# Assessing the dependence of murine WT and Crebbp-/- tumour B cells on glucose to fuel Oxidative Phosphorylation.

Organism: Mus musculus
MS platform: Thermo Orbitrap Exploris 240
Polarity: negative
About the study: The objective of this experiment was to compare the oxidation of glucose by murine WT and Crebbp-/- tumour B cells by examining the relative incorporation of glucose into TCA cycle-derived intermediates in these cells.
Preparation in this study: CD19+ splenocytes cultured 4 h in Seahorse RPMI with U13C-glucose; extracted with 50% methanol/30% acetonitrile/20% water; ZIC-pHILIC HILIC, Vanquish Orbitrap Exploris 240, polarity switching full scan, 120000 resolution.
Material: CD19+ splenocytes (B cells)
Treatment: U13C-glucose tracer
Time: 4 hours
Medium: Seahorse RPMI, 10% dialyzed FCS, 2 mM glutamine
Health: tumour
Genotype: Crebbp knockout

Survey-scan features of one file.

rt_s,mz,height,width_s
481,290.029,4.6e4,10
481,156.943,4.6e4,11
481,421.168,4.6e4,14
481,545.071,3.8e4,9
481,130.023,3.8e4,137
481,411.090,3.5e4,8
481,186.077,3.5e4,8
482,662.102,2.1e5,12
482,148.052,1.2e5,6
482,173.957,1.1e5,8
482,328.046,5.3e4,7
482,305.994,4.3e4,8
482,266.038,4.0e4,10
482,406.902,3.9e4,13
482,288.058,3.9e4,8
482,312.011,3.8e4,7
482,561.128,3.5e4,7
482,653.140,3.5e4,6
482,666.115,3.0e4,11
483,195.906,4.0e5,4
483,272.883,3.8e5,4
483,192.911,1.3e5,11
483,350.040,1.1e5,7
483,324.094,1.1e5,8
483,194.940,3.8e4,4
484,175.061,5.1e4,99
484,122.968,4.7e4,13
484,344.032,4.1e4,8
484,750.235,3.9e4,10
484,673.139,3.4e4,9
485,517.164,3.0e5,10
485,311.093,2.7e5,10
485,539.146,2.1e5,12
485,613.161,9.5e4,7
485,304.061,8.7e4,16
485,635.143,8.4e4,6
485,272.089,7.9e4,11
485,152.535,7.2e4,10
485,344.023,6.1e4,8
485,728.252,4.9e4,11
485,314.097,4.2e4,14
485,76.520,3.2e4,8
485,488.027,3.1e4,8
486,321.087,1.2e5,13
486,357.071,6.8e4,7
486,94.982,4.8e4,10
486,193.014,4.8e4,45
486,410.050,3.0e4,7
487,306.072,1.6e5,7
487,307.075,8.7e4,11
487,491.076,5.7e4,12
487,121.041,5.4e4,50
487,241.996,4.7e4,16
487,497.081,3.4e4,6
488,320.011,3.4e5,16
488,379.116,2.3e5,17
488,106.041,1.5e5,5
488,329.124,1.3e5,38
488,497.093,1.3e5,9
488,208.020,1.2e5,16
488,305.045,7.8e4,12
488,590.204,7.5e4,14
488,475.099,5.0e4,10
488,123.056,4.2e4,26
488,273.992,4.0e4,5
489,475.111,1.4e5,11
489,186.026,1.1e5,15
489,708.182,5.6e4,11
489,382.550,4.5e4,6
489,172.000,4.2e4,22
489,141.067,3.7e4,94
489,766.108,3.7e4,7
489,163.015,3.3e4,135
489,240.088,3.1e4,17
490,397.988,1.3e5,14
490,188.056,8.3e4,11
490,241.144,3.8e4,131
490,196.098,3.5e4,19
491,149.056,5.4e5,6
491,183.971,1.9e5,6
491,231.062,8.7e4,7
491,266.005,7.8e4,11
491,105.039,7.4e4,6
491,201.981,7.4e4,7
491,191.056,6.4e4,31
491,461.160,5.7e4,19
491,144.030,4.7e4,15
491,506.085,4.5e4,9
491,317.075,4.4e4,8
491,326.125,4.3e4,18
491,203.056,4.2e4,123
491,695.205,4.0e4,6
491,321.010,3.4e4,11
491,196.062,3.2e4,19
491,194.119,3.1e4,50
491,226.007,3.0e4,102
491,337.063,5.5e5,9
491,526.169,4.5e5,9
491,139.007,3.9e5,22
491,104.035,3.9e5,15
